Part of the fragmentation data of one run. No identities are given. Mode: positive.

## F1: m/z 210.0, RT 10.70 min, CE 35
* 175.0[8]
* 192.9[100]
* 194.0[4]

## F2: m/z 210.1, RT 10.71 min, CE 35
* 175.0[8]
* 192.9[100]
* 194.0[5]

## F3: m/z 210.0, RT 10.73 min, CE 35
* 175.0[7]
* 193.0[100]
* 194.1[5]

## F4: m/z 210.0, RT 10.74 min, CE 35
* 174.9[8]
* 192.9[100]
* 193.9[5]

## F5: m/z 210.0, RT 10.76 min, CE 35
* 175.0[8]
* 193.0[100]
* 194.0[5]

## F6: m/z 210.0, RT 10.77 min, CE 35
* 175.0[9]
* 193.0[100]
* 194.0[5]

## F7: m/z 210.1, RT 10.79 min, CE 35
* 174.9[8]
* 192.9[100]
* 194.0[6]

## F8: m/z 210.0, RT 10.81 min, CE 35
* 175.0[7]
* 192.9[100]
* 194.0[6]

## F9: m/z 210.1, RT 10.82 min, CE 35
* 175.0[8]
* 192.9[100]
* 194.0[5]

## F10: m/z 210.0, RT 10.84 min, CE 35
* 174.9[8]
* 192.9[100]
* 194.0[6]

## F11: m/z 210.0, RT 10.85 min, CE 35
* 175.0[7]
* 192.9[100]
* 194.0[5]

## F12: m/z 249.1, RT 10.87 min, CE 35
* 101.0[5]
* 115.0[27]
* 117.1[11]
* 173.0[100]
* 174.0[5]
* 175.0[5]
* 231.0[6]

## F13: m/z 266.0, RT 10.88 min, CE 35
* 249.0[100]

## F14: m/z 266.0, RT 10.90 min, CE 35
* 249.1[100]

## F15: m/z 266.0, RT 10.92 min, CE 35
* 249.2[100]

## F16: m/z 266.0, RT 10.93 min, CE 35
* 249.1[100]

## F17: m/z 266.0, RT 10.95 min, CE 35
* 249.1[100]

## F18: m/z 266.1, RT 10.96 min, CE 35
* 249.0[100]

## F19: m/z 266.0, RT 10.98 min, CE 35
* 249.1[100]

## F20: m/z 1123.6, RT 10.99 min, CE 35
* 994.6[9]
* 995.6[4]
* 1038.6[3]
* 1065.6[100]
* 1066.6[62]
* 1067.6[19]
* 1105.7[23]
* 1106.7[17]
* 1107.7[6]

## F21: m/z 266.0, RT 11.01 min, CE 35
* 249.0[100]

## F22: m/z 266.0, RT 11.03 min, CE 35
* 249.1[100]

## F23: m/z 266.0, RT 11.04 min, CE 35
* 249.1[100]

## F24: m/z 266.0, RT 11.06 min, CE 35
* 249.1[100]

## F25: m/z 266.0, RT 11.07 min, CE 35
* 249.0[100]

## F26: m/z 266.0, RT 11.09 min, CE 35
* 249.1[100]

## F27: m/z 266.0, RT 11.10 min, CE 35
* 249.0[100]

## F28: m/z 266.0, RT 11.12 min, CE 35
* 249.0[100]

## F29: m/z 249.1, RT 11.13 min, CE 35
* 101.1[6]
* 115.0[29]
* 117.0[11]
* 173.0[100]
* 174.2[5]
* 175.0[4]
* 231.1[5]

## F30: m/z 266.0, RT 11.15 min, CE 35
* 249.0[100]

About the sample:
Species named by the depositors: Lotus japonicus
Acquired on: LTQ-FT (Thermo Fisher Scientific)
Sample: tissue: leaf; organism: Lotus japonicus; ecotype: B-129
Dataset: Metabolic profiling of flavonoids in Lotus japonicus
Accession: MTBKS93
